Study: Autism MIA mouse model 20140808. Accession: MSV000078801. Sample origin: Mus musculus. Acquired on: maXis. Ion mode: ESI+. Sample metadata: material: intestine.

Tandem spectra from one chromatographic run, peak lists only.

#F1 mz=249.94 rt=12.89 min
strong (>30%): 65.55 95.06 103.73 107.98 120.08 125.99 127.08 133.98 136.07 156.98 157.08 167.44 172.04 172.97 174.99 178.92 198.05 198.93 199.86 209.98 213.00 215.13 216.94 229.94 230.94 232.93 234.95
medium (5-30%): 156.09

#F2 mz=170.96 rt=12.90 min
strong (>30%): 56.02 88.95 115.97 116.48 116.93 121.00 133.98 134.94 136.08 141.03 142.99 143.49 143.97 152.95 152.97 154.95 154.99 163.96 164.47
medium (5-30%): 56.07 117.09 130.00 131.00 132.90 138.02 143.03 151.06 167.00

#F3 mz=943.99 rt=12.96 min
strong (>30%): 541.31 943.99
medium (5-30%): 112.06 129.42 147.08 229.12 307.03 316.23 353.19 664.18 673.07 798.34 799.97 848.97 849.02 855.68 891.75 893.37 893.48 897.46 940.97 941.01 941.15 941.27 942.17 944.09 944.18
weak (<5%): 147.26

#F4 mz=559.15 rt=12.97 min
strong (>30%): 129.09 148.11 155.09 159.03 173.13 204.33 244.13 285.09 291.07 422.51 423.74 426.89 446.83 452.84 482.83 498.68 508.28 509.99 511.27 525.59 537.26 551.71 556.22 556.95 557.00 557.21 557.64
medium (5-30%): 191.09

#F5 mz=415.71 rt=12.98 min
strong (>30%): 214.15 218.15 263.47 327.49 330.06 335.18 336.23 336.87 345.54 346.23 354.17 355.82 369.44 375.29 379.47 392.93 407.46 409.85 410.21 411.46 412.67 412.75 413.21 413.48 413.73 414.13 414.20 415.69

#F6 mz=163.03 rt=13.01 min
strong (>30%): 98.98 101.04 105.01 106.97 110.97 115.97 118.93 119.04 124.98 133.98 134.98 137.04 137.96 140.97 142.98 144.98 146.96 153.00 159.51
medium (5-30%): 99.99 107.46 118.96 121.67 125.10 129.52 131.58 134.48 143.99

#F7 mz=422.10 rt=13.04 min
strong (>30%): 137.04 224.04 224.54 290.06 311.03 329.04 356.08 356.59 420.56
medium (5-30%): 47.04 112.05 225.05 290.56 328.17 330.05 335.69 386.39 395.42 396.03 407.72 412.00 414.20 417.23 419.19 420.06 420.25 421.96 422.25

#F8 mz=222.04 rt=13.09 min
strong (>30%): 93.45 110.08 129.10 136.06 137.04 164.03 165.03 174.03 174.99 175.02 180.58 189.86 193.00 211.04
medium (5-30%): 116.93 118.92 127.06 147.11 154.94 180.94 182.91 182.98 186.58 188.98 195.00 197.99 216.93 220.06

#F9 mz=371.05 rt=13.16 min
strong (>30%): 120.78 129.11 154.93 162.10 182.97 185.17 191.05 193.00 212.04 213.12 217.08 221.00 225.13 226.11 231.12 264.02 277.01 278.48 284.07 290.91 306.19 312.68 318.86 326.20 354.88 355.06 355.89 371.05

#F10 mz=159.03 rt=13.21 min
strong (>30%): 124.97 133.98 142.99
medium (5-30%): 59.89 74.08 89.49 97.96 97.97 106.99 108.04 108.96 115.06 116.46 116.97 120.08 125.00 128.07 128.13 131.08 134.48 134.65 136.02 137.15 140.03 144.45 145.03 152.96 156.97

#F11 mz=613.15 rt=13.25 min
strong (>30%): 89.58 124.75 136.06 152.06 164.99 276.62 288.99 348.08 461.06 462.11 475.93 479.10 502.63 537.10 609.98 611.65 613.14
medium (5-30%): 110.07 113.05 137.07 174.08 191.05 232.03 309.04 521.22 546.81 571.77 588.73

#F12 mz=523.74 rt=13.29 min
strong (>30%): 136.08 175.07 274.14 323.21 329.09 344.22 400.17 425.31 433.25 440.81 454.92 468.22 476.57 480.97 481.28 482.80 489.50 498.49 504.49 507.50 511.67 514.59 518.49 519.25 520.09 520.62 523.74 523.80

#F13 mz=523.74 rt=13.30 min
strong (>30%): 110.07 136.06 159.12 173.10 212.91 217.12 334.19 342.93 379.84 395.50 430.28 460.86 475.93 479.86 487.53 493.28 498.42 498.50 503.20 507.50 507.99 513.03 516.78 518.01 521.25 521.80 522.19 523.78

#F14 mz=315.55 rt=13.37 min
strong (>30%): 47.35 77.81 97.03 100.08 129.10 136.06 142.02 152.06 155.07 165.06 185.19 216.99 232.95 258.92 259.54 260.11 268.51 271.92 276.91 277.08 281.89 286.99 294.92 295.92 297.07 304.04 308.68 311.96

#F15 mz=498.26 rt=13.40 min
strong (>30%): 84.19 130.07 130.81 150.09 152.06 169.10 245.07 274.12 361.45 376.17 385.21 399.36 402.53 404.29 410.85 415.72 427.87 429.25 443.82 448.62 451.50 457.08 459.68 462.89 488.02 492.76 498.25 498.50

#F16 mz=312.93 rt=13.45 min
strong (>30%): 136.93 151.18 152.06 153.04 165.06 166.08 182.08 188.08 198.13 213.13 241.44 247.11 251.07 266.02 277.17 281.89 282.08 283.04 283.16 292.91 294.92 296.92 299.90 300.47 304.04 308.17 312.65 313.15

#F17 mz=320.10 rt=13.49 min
strong (>30%): 188.06 247.84 249.50 257.89 262.14 292.68 293.14 305.88 308.83 318.16 320.10 320.15
medium (5-30%): 60.89 112.04 134.06 141.39 173.04 194.91 196.41 226.77 253.04 266.62 271.60 275.04 286.85 298.62 304.14 317.65

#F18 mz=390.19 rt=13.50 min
strong (>30%): 47.67 129.11 133.10 136.08 153.05 159.11 197.13 199.07 244.05 249.62 256.91 285.68 319.90 336.92 346.86 350.65 353.15 354.17 355.17 355.88 362.49 363.20 365.01 384.83 386.99 387.22 390.18 390.21

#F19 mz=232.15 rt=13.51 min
strong (>30%): 149.56 151.10 188.08 190.99 212.08 216.94 232.16
medium (5-30%): 57.13 84.90 102.05 142.98 153.46 155.00 156.08 157.96 158.76 177.53 186.12 192.94 193.01 196.96 198.93 208.96 209.01 214.91 223.08 225.05 228.17

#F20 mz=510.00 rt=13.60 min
strong (>30%): 162.02 162.06 227.07 268.10 306.97 311.16 326.20 363.71 368.97 385.65 392.87 395.34 402.01 437.00 450.50 457.31 462.24 472.22 475.87 493.58 499.74 503.48 507.24 507.66 507.98 508.23 508.29 509.94

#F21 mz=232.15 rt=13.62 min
strong (>30%): 65.39 94.58 118.94 128.94 132.11 136.06 137.07 140.92 143.06 154.00 157.58 168.37 168.92 173.47 173.93 174.95 175.92 193.60 194.54 196.42 198.06 198.94 199.13 200.57 210.62 216.94 219.75 232.20

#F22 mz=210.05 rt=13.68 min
strong (>30%): 52.85 97.96 118.06 133.98 138.48 146.06 150.54 152.95 163.96 165.44 172.97 176.45
medium (5-30%): 84.69 93.96 106.96 134.47 136.95 142.98 144.00 148.96 156.95 168.97 174.99 183.96 184.97 188.02 192.07 192.54

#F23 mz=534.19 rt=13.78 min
strong (>30%): 157.85 186.02 188.07 204.03 215.52 222.04 226.04 240.05 353.06 369.12 370.11 371.19 387.12 391.10 415.94 420.84 429.41 434.97 488.05 522.00 531.25 533.91
medium (5-30%): 205.02 340.11 370.14 467.16 488.00 526.91

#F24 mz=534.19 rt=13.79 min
strong (>30%): 121.08 155.12 166.09 181.07 204.03 218.07 222.05 223.05 240.06 241.06 275.21 369.11 370.12 374.22 380.58 390.09 390.72 391.08 393.03 404.92 436.92 440.85 445.72 449.34 519.83 531.34 533.97 534.53

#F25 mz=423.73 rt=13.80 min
strong (>30%): 423.73
medium (5-30%): 65.17 116.08 121.09 166.09 204.04 229.04 245.09 260.98 273.85 295.58 311.84 312.65 315.56 319.11 342.13 343.13 366.55 379.18 382.58 391.48 413.22 414.18 415.91 417.22 421.24 421.54 423.89

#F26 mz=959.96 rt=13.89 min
strong (>30%): 629.34 747.62 876.90 959.94 959.98
medium (5-30%): 154.90 291.05 293.16 321.12 326.16 348.06 356.08 466.20 469.20 544.36 548.97 616.21 648.22 673.14 682.41 685.06 713.15 818.72 860.56 869.04 874.34 936.63 957.99

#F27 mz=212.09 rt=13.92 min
strong (>30%): 124.97 133.98 142.99
medium (5-30%): 72.55 106.96 108.08 115.97 116.96 122.01 124.92 131.93 134.48 143.49 143.99 157.94 159.94 160.56 163.97 167.03 170.97 172.97 173.04 181.42 184.54 185.46 194.96 198.06 210.05

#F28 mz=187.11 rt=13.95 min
strong (>30%): 49.58 96.89 121.05 126.47 128.04 132.10 134.95 134.98 140.97 142.99 143.11 145.96 151.99 158.09 164.09 165.47 166.95 170.06 171.03 172.97 173.46 174.98 184.97 186.93
medium (5-30%): 131.40 141.10 145.93 173.97

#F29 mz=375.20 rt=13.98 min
strong (>30%): 46.45 64.70 129.11 131.08 136.08 162.93 180.09 194.90 225.02 226.16 227.05 234.15 244.46 247.62 262.77 263.67 272.19 274.05 301.67 312.13 313.22 325.16 336.88 350.15 354.88 357.20 362.20 369.38

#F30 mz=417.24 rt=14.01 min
strong (>30%): 173.13 187.11 293.12 335.36 342.54 363.70 380.83 394.95 397.21 397.56 407.17 410.51 415.16 417.25
medium (5-30%): 171.09 235.12 262.11 277.66 311.99 318.60 351.18 352.55 352.62 366.01 375.28 388.21 395.48 397.47

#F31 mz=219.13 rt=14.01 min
strong (>30%): 49.16 126.10 132.10 156.03 162.93 173.13 174.97 179.05 188.97 192.95 194.56 197.06 206.05 209.03 219.14
medium (5-30%): 147.15 152.94 152.97 167.01 168.50 175.08 176.93 180.95 183.24 201.12 217.10 218.99 219.11

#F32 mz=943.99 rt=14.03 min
strong (>30%): 943.99
medium (5-30%): 204.09 225.11 247.10 253.14 265.12 282.14 408.23 472.25 480.75 610.17 643.38 650.29 679.71 744.88 752.22 757.39 782.33 785.79 788.67 796.14 812.73 821.50 826.59 897.13 924.45 926.66 933.55

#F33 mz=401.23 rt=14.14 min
strong (>30%): 401.24 401.56
medium (5-30%): 116.07 129.10 132.10 188.06 197.63 230.49 254.17 257.82 305.46 313.83 326.14 334.11 334.61 340.84 345.66 352.55 352.85 356.18 361.10 384.48 391.19 391.72 395.89 396.18 398.82 401.00

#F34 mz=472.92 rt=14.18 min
strong (>30%): 213.65 270.19 322.34 326.21 334.16 346.85 388.90 400.20 403.90 404.24 405.83 406.89 410.50 411.26 419.15 423.82 447.76 448.25 464.25 464.58 466.25 466.59 467.94 470.98 471.26 471.30 473.18 473.26

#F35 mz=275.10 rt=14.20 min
strong (>30%): 108.79 120.08 120.53 126.02 130.03 144.10 158.13 158.93 159.10 162.59 163.52 180.94 186.49 197.99 198.93 199.03 216.04 216.94 223.42 232.93 234.95 242.08 251.97 252.93 256.72 257.63 258.87 266.15

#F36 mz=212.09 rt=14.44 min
strong (>30%): 124.97 133.98 142.98 194.48
medium (5-30%): 60.14 77.59 105.51 106.96 108.95 115.97 119.89 125.48 127.94 135.97 145.96 150.96 155.45 163.83 165.12 166.08 170.05 172.98 178.02 184.41 191.52 194.95 196.46 200.94

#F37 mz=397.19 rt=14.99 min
strong (>30%): 168.10 186.12 343.16 361.17 397.20
medium (5-30%): 60.84 120.08 124.12 150.09 177.07 188.08 188.12 204.13 215.04 250.05 253.04 273.64 292.08 293.67 316.18 327.53 331.60 344.16 349.50 362.20 363.93 392.52 395.13

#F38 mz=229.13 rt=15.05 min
strong (>30%): 76.16 94.09 103.05 105.08 124.51 132.10 154.98 155.92 156.90 160.90 161.00 169.02 169.09 181.57 185.97 191.92 192.46 193.46 198.95 200.94 201.35 201.45 204.55 204.98 205.04 209.08 212.92 229.13

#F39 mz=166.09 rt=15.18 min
strong (>30%): 106.96 125.98 133.98 143.98 144.00 154.95 156.95 162.06
medium (5-30%): 50.37 103.06 107.97 115.97 118.93 119.04 120.09 121.15 121.96 128.43 128.99 134.91 134.94 134.97 148.02 152.96
weak (<5%): 87.18 130.55 161.50

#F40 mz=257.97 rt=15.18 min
strong (>30%): 56.36 94.88 96.99 133.98 145.05 158.93 178.54 186.93 193.03 198.93 202.11 206.12 206.49 211.18 211.95 214.92 215.03 216.94 219.58 232.96 234.94 240.05 243.14 244.12 248.94 250.94 252.97 256.30

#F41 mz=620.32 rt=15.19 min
strong (>30%): 107.97 187.08 201.13 252.10 256.07 298.15 324.13 330.67 333.19 370.18 380.41 438.83 439.83 458.74 460.88 487.26 517.32 521.09 544.04 572.24 572.62 575.34 575.51 580.86 591.28 617.11 618.32 618.61

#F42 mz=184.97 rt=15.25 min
strong (>30%): 52.05 68.30 97.96 107.47 113.99 116.93 124.97 132.99 133.98 134.47 142.98 145.93 146.99 156.97 163.95 164.97 172.97 174.96 184.97
medium (5-30%): 101.97 106.97 114.95 115.97 134.98 141.96 143.50 153.55 154.96

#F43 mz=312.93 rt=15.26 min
strong (>30%): 143.08 148.33 167.14 195.07 196.12 204.91 213.01 214.92 222.88 253.09 258.89 261.67 269.05 270.91 275.81 276.91 289.61 294.75 294.92 296.91 298.98 299.90 302.07 309.41 312.92
medium (5-30%): 234.12 277.92 279.91

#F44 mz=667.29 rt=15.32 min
strong (>30%): 93.65 101.08 126.05 150.33 226.15 238.11 241.16 284.19 467.26 470.91 472.71 474.96 476.91 532.00 539.73 568.23 576.21 584.97 611.18 619.82 638.07 645.95 654.09 663.00 663.76 664.68 667.01 667.29

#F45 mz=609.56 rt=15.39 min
strong (>30%): 65.15 112.24 128.10 200.14 209.15 241.12 295.11 299.17 331.64 342.20 342.63 409.70 412.75 424.73 509.55 516.26 520.73 542.28 547.55 556.62 560.00 573.59 594.34 600.36 609.32 609.60 609.67 609.80

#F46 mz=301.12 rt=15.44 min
strong (>30%): 301.12
medium (5-30%): 59.09 62.95 120.08 143.12 149.07 159.10 167.08 176.07 176.55 199.49 200.57 203.13 205.09 206.88 213.94 222.37 225.90 239.94 246.87 251.90 252.93 260.11 262.68 269.91 281.93 290.90 299.13

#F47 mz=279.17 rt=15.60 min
strong (>30%): 120.08
medium (5-30%): 53.92 55.68 87.76 104.06 147.03 158.92 181.44 195.98 207.02 216.03 219.51 228.16 230.92 231.67 233.16 233.91 234.90 234.94 239.93 241.12 257.11 258.11 258.93 261.00 267.94 272.89 278.92

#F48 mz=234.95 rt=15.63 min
strong (>30%): 120.08 131.09 198.93 234.95
medium (5-30%): 57.96 59.28 97.99 98.97 108.01 125.94 136.07 157.01 158.93 160.06 168.93 170.91 170.99 195.92 199.92 203.91 205.09 207.00 212.97 213.93 216.94 218.88 218.93 235.06

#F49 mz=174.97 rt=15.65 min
strong (>30%): 61.67 108.02 116.98 119.84 134.94 137.21 138.95 142.99 143.98 144.33 147.46 153.56 156.96 172.97 174.98
medium (5-30%): 70.04 77.73 97.28 99.97 103.05 106.97 116.93 136.94 140.93 157.96 158.00 159.34 175.13

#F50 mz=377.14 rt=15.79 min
strong (>30%): 243.09 377.14
medium (5-30%): 61.88 62.59 75.26 93.42 108.26 139.06 145.08 146.06 164.67 172.09 173.09 179.29 198.07 200.08 213.87 216.07 230.22 244.09 288.14 303.88 314.60 314.66 321.38 337.88 353.88 356.88

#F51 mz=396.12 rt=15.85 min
strong (>30%): 146.06 195.08 198.07 201.05 215.15 247.51 257.09 271.64 273.17 279.08 284.14 296.12 306.03 316.63 319.06 329.12 336.42 338.82 356.12 366.26 377.90 393.21 396.11
medium (5-30%): 179.24 290.08 319.86 357.29 382.09
